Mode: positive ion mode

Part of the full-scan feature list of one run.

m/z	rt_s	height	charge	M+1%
281.050	158	1.4e1	-	-
161.967	159	7.1e0	-	-
144.964	160	1.2e1	-	-
146.954	160	5.9e0	-	-
108.962	163	1.3e1	-	-
141.991	163	1.3e1	-	-
267.908	163	7.1e0	-	-
294.862	163	4.1e0	-	-
195.928	164	1.4e1	-	-
299.858	165	6.2e0	-	-
146.064	165	6.1e0	-	-
297.083	166	1.5e1	-	-
135.974	166	1.4e1	-	-
108.517	166	9.1e0	-	-
339.819	166	4.1e0	-	-
341.812	169	6.1e0	-	-
128.033	170	8.1e0	-	-
613.187	170	5.6e0	-	-
305.852	170	5.1e0	-	-
298.084	171	1.4e1	-	-
124.960	171	1.2e1	-	-
301.849	171	8.1e0	-	-
109.515	171	4.1e0	-	-
161.974	172	1.0e1	-	-
112.956	172	1.0e1	-	-
166.084	172	5.1e0	-	-
244.890	173	5.4e0	-	-
102.967	173	5.1e0	-	-
382.842	174	1.2e1	-	-
153.957	174	1.2e1	-	-
149.942	174	6.1e0	-	-
126.969	176	1.2e1	-	-
281.051	177	9.2e0	-	-
381.836	177	4.1e0	-	-
161.967	178	1.2e1	-	-
124.957	179	1.0e1	-	-
179.070	179	7.1e0	-	-
146.068	179	3.0e0	-	-
110.981	180	6.4e0	-	-
142.986	181	2.1e1	-	-
135.968	181	1.4e1	-	-
380.846	181	1.3e1	-	-
103.966	181	1.0e1	-	-
188.974	181	6.1e0	-	-
147.950	182	1.6e1	-	-
307.077	184	1.1e1	-	-
236.944	188	1.4e1	-	-
124.962	188	9.1e0	-	-
146.956	189	7.7e0	-	-
100.962	190	1.3e1	-	-
102.511	190	7.2e0	-	-
119.960	191	1.3e1	-	-
178.993	191	1.1e1	-	-
147.947	192	1.3e1	-	-
384.838	192	8.1e0	-	-
149.988	192	4.1e0	-	-
171.968	192	4.1e0	-	-
119.960	193	1.3e1	-	-
111.018	194	1.7e1	-	-
108.515	194	1.0e1	-	-
183.962	194	8.2e0	-	-
390.900	194	5.1e0	-	-
159.967	198	1.1e1	-	-
155.971	198	6.1e0	-	-
118.965	199	9.1e0	-	-
116.965	200	1.6e1	-	-
185.923	200	8.1e0	-	-
307.085	200	7.1e0	-	-
547.027	202	1.6e1	-	-
155.976	202	6.1e0	-	-
146.065	204	9.1e0	-	-
128.952	205	1.6e1	-	-
267.895	206	1.2e1	-	-
108.513	207	7.1e0	-	-
302.851	208	8.1e0	-	-
297.079	209	1.4e1	-	-
308.083	209	6.8e0	-	-
211.432	209	6.3e0	-	-
155.006	209	5.1e0	-	-
135.974	210	1.6e1	-	-
109.970	210	1.0e1	-	-
149.942	211	8.1e0	-	-
100.963	212	1.6e1	-	-
108.513	212	7.1e0	-	-
130.967	213	1.7e1	-	-
299.866	214	1.2e1	-	-
147.042	214	1.1e1	-	-
211.925	214	4.1e0	-	-
108.961	215	1.8e1	-	-
112.956	215	9.1e0	-	-
102.005	215	6.1e0	-	-
119.963	216	1.1e1	-	-
118.962	216	9.8e0	-	-
100.886	216	3.0e0	-	-
153.962	217	1.3e1	-	-
188.979	217	7.1e0	-	-
887.297	218	1.1e1	-	-
380.837	218	1.1e1	-	-
116.969	218	1.0e1	-	-
341.799	218	6.1e0	-	-
382.849	219	1.3e1	-	-
381.840	220	1.0e1	-	-
142.993	221	1.9e1	-	-
103.963	222	7.1e0	-	-
153.130	222	6.1e0	-	-
182.961	223	1.8e1	-	-
130.056	223	1.0e1	-	-
110.978	223	8.1e0	-	-
153.958	223	7.1e0	-	-
384.841	224	1.1e1	-	-
159.966	224	1.1e1	-	-
291.882	224	8.1e0	-	-
113.938	224	6.3e0	-	-
158.004	226	9.3e0	-	-
223.063	228	1.8e1	-	-
401.107	229	1.6e1	-	-
108.960	230	1.5e1	-	-
103.965	232	9.1e0	-	-
179.069	233	1.3e1	-	-
156.968	234	9.5e0	-	-
422.155	235	1.6e1	-	-
297.082	237	1.3e1	-	-
387.116	239	1.4e1	-	-
100.957	242	1.7e1	-	-
147.953	242	1.4e1	-	-
146.963	242	6.1e0	-	-
128.950	243	1.9e1	-	-
298.849	243	9.1e0	-	-
128.032	243	7.1e0	-	-
103.962	244	1.1e1	-	-
118.965	244	1.0e1	-	-
112.015	245	1.6e1	-	-
110.977	246	1.1e1	-	-
383.839	246	1.0e1	-	-
335.819	246	4.1e0	-	-
378.847	247	8.1e0	-	-
153.127	247	6.1e0	-	-
124.961	249	1.5e1	-	-
291.887	249	6.0e0	-	-
130.062	250	9.9e0	-	-
195.922	250	8.8e0	-	-
174.964	250	5.1e0	-	-
146.062	251	1.1e1	-	-
102.506	252	8.1e0	-	-
145.050	254	1.7e1	-	-
130.966	254	1.5e1	-	-
108.515	254	8.1e0	-	-
281.052	254	8.1e0	-	-
146.963	254	6.1e0	-	-
426.028	255	1.4e1	-	-
462.016	255	1.1e1	-	-
380.836	255	9.2e0	-	-
159.972	257	7.7e0	-	-
135.971	258	1.7e1	-	-
520.192	258	1.5e1	-	-
116.973	258	1.1e1	-	-
149.932	258	8.3e0	-	-
111.520	258	3.0e0	-	-
112.018	259	1.6e1	-	-
100.960	259	1.5e1	-	-
327.851	259	6.1e0	-	-
279.165	259	5.7e0	-	-
119.959	260	1.4e1	-	-
188.978	260	8.7e0	-	-
266.899	260	6.1e0	-	-
236.942	261	1.0e1	-	-
612.650	261	4.1e0	-	-
112.958	262	1.1e1	-	-
176.973	262	8.1e0	-	-
158.002	263	1.5e1	-	-
130.971	263	1.2e1	-	-
103.963	263	7.1e0	-	-
597.199	263	6.1e0	-	-
185.989	264	1.3e1	-	-
124.957	264	1.3e1	-	-
126.970	264	1.2e1	-	-
102.506	264	9.1e0	-	-
304.860	264	8.1e0	-	-
142.993	265	2.0e1	-	-
109.970	267	9.1e0	-	-
128.030	267	6.7e0	-	-
297.082	268	1.6e1	-	-
195.924	269	9.1e0	-	-
146.960	269	6.1e0	-	-
219.061	270	1.8e1	-	-
127.038	271	1.5e1	-	-
223.063	271	1.1e1	-	-
155.006	271	5.9e0	-	-
102.005	271	5.1e0	-	-
187.923	273	1.1e1	-	-
163.968	273	4.1e0	-	-
118.959	274	8.1e0	-	-
108.516	275	8.1e0	-	-
102.511	275	7.1e0	-	-
181.922	277	8.1e0	-	-
110.978	278	1.0e1	-	-
116.952	278	6.1e0	-	-
116.970	279	1.4e1	-	-
155.968	279	8.1e0	-	-
103.960	279	8.1e0	-	-
153.126	280	1.0e1	-	-
281.051	280	9.1e0	-	-
298.081	280	5.1e0	-	-
112.956	281	1.5e1	-	-
159.966	281	8.1e0	-	-
109.969	282	1.7e1	-	-
158.005	282	1.3e1	-	-
181.931	282	8.1e0	-	-
147.955	283	1.3e1	-	-
102.507	283	9.1e0	-	-
149.931	283	7.5e0	-	-
128.033	283	7.1e0	-	-
298.850	284	1.0e1	-	-
114.969	285	1.7e1	-	-
188.975	285	7.1e0	-	-
100.959	286	1.7e1	-	-
178.987	286	1.5e1	-	-
126.968	286	1.3e1	-	-
135.971	287	1.9e1	-	-
137.059	287	1.4e1	-	-
130.970	287	1.3e1	-	-
474.185	287	8.1e0	-	-
187.927	288	1.3e1	-	-
232.984	293	1.7e1	-	-
251.186	293	1.1e1	-	-
335.158	295	1.5e1	-	-
485.974	297	1.2e1	-	-
223.064	298	1.8e1	-	-
185.979	299	1.3e1	-	-
130.967	300	2.0e1	-	-
108.512	300	7.1e0	-	-
112.957	301	1.3e1	-	-
147.956	302	1.1e1	-	-
297.084	303	1.6e1	-	-
579.164	303	1.5e1	-	-
128.035	304	8.1e0	-	-
108.963	305	2.0e1	-	-
126.968	305	1.7e1	-	-
211.432	305	9.1e0	-	-
223.994	305	7.1e0	-	-
119.961	306	1.7e1	-	-
109.967	306	8.1e0	-	-
100.958	307	1.7e1	-	-
187.931	307	1.2e1	-	-
153.127	307	8.1e0	-	-
178.993	308	1.8e1	-	-
100.837	308	5.1e0	-	-
100.625	308	5.1e0	-	-
105.069	309	1.9e1	-	-
313.904	309	1.0e1	-	-
295.883	309	5.1e0	-	-
396.025	309	4.1e0	-	-
142.962	311	9.7e0	-	-
110.977	311	9.2e0	-	-
100.257	312	3.0e0	-	-
185.989	314	1.1e1	-	-
259.858	314	8.1e0	-	-
236.948	315	7.1e0	-	-
128.951	316	1.5e1	-	-
397.018	316	1.5e1	-	-
112.954	316	1.2e1	-	-
243.885	316	1.1e1	-	-
223.057	317	1.0e1	-	-
128.955	319	1.9e1	-	-
391.269	319	1.3e1	-	-
281.050	319	1.3e1	-	-
313.909	319	9.4e0	-	-
335.059	319	9.1e0	-	-
114.965	320	1.7e1	-	-
179.071	320	6.1e0	-	-
101.098	320	6.1e0	-	-
141.989	321	1.8e1	-	-
159.967	321	8.7e0	-	-
119.957	322	2.0e1	-	-
153.960	322	1.7e1	-	-
223.061	322	9.1e0	-	-
298.855	322	9.1e0	-	-
127.039	322	8.1e0	-	-
103.963	324	9.1e0	-	-
195.927	324	8.1e0	-	-
188.975	324	5.1e0	-	-
532.187	324	3.0e0	-	-
116.948	324	3.0e0	-	-
208.073	325	1.4e1	-	-
446.777	325	7.1e0	-	-
281.056	326	1.0e1	-	-
110.978	326	9.1e0	-	-
391.285	328	1.2e1	-	-
341.128	328	5.1e0	-	-
126.967	329	1.7e1	-	-
102.506	329	1.6e1	-	-
155.970	329	1.1e1	-	-
118.963	330	1.1e1	-	-
102.011	330	7.1e0	-	-
403.754	330	7.1e0	-	-
211.426	331	7.1e0	-	-
128.950	332	1.5e1	-	-
297.867	332	6.1e0	-	-
221.093	334	6.1e0	-	-
126.968	335	1.7e1	-	-
116.969	335	1.5e1	-	-
243.883	335	1.3e1	-	-
141.990	336	1.6e1	-	-
112.958	336	1.3e1	-	-
297.085	337	1.6e1	-	-
147.956	337	1.3e1	-	-
159.968	337	9.4e0	-	-
382.846	337	6.1e0	-	-
111.976	337	4.1e0	-	-
440.792	337	4.1e0	-	-
185.988	339	1.2e1	-	-
159.964	339	1.0e1	-	-
207.162	341	8.6e0	-	-
108.965	342	1.8e1	-	-
110.956	342	8.8e0	-	-
189.932	342	8.1e0	-	-
308.087	342	4.1e0	-	-
171.148	343	8.2e0	-	-
161.969	343	8.1e0	-	-
100.082	343	4.5e0	-	-
425.039	344	2.0e1	-	-
114.974	344	1.7e1	-	-
693.105	344	1.7e1	-	-
648.116	344	1.4e1	-	-
244.889	344	4.1e0	-	-
225.073	345	1.7e1	-	-
147.950	346	1.7e1	-	-
391.282	346	1.2e1	-	-
135.969	348	2.0e1	-	-
183.925	348	6.1e0	-	-
300.855	349	1.1e1	-	-
126.962	349	9.1e0	-	-
267.895	351	1.6e1	-	-
298.856	351	1.3e1	-	-
109.515	351	4.1e0	-	-
146.951	352	8.1e0	-	-
109.967	353	1.4e1	-	-
158.002	353	1.3e1	-	-
252.861	354	6.1e0	-	-
128.953	355	1.9e1	-	-
156.967	355	8.5e0	-	-
149.934	355	4.1e0	-	-
159.964	356	1.1e1	-	-
155.972	356	8.1e0	-	-
266.895	356	6.1e0	-	-
187.926	357	1.9e1	-	-
147.954	357	1.5e1	-	-
181.928	358	1.4e1	-	-
646.092	358	1.1e1	-	-
322.021	358	7.1e0	-	-
121.958	358	6.1e0	-	-
695.100	359	1.7e1	-	-
243.885	359	1.5e1	-	-
102.510	359	9.1e0	-	-
126.969	360	1.3e1	-	-
647.118	360	5.1e0	-	-
297.082	361	1.2e1	-	-
267.891	361	1.1e1	-	-
113.940	361	7.1e0	-	-
155.968	362	1.1e1	-	-
127.041	362	4.1e0	-	-
130.967	366	1.8e1	-	-
109.512	366	6.1e0	-	-
118.960	367	1.0e1	-	-
102.012	367	5.9e0	-	-
119.956	368	1.6e1	-	-
124.960	368	1.4e1	-	-
415.080	369	1.0e1	-	-
306.884	370	1.1e1	-	-
693.119	370	6.1e0	-	-
208.074	371	1.9e1	-	-
102.508	371	1.4e1	-	-
184.924	371	1.0e1	-	-
301.851	371	9.1e0	-	-
211.429	371	7.1e0	-	-
339.105	371	4.1e0	-	-
281.050	372	8.1e0	-	-
624.221	372	6.1e0	-	-
443.049	373	1.8e1	-	-
484.070	373	1.0e1	-	-
302.862	373	8.1e0	-	-
304.855	374	1.0e1	-	-
146.960	374	6.1e0	-	-
153.957	375	1.2e1	-	-
108.516	375	1.2e1	-	-
295.884	375	1.0e1	-	-
185.924	376	2.0e1	-	-
153.963	376	1.3e1	-	-
128.032	376	9.1e0	-	-
111.974	376	6.1e0	-	-
110.953	378	8.3e0	-	-
243.884	379	1.3e1	-	-
142.991	380	2.0e1	-	-
223.984	380	7.1e0	-	-
114.970	381	1.9e1	-	-
335.064	381	8.1e0	-	-
119.961	382	1.7e1	-	-
153.126	382	9.1e0	-	-
149.991	382	4.8e0	-	-
300.866	383	1.4e1	-	-
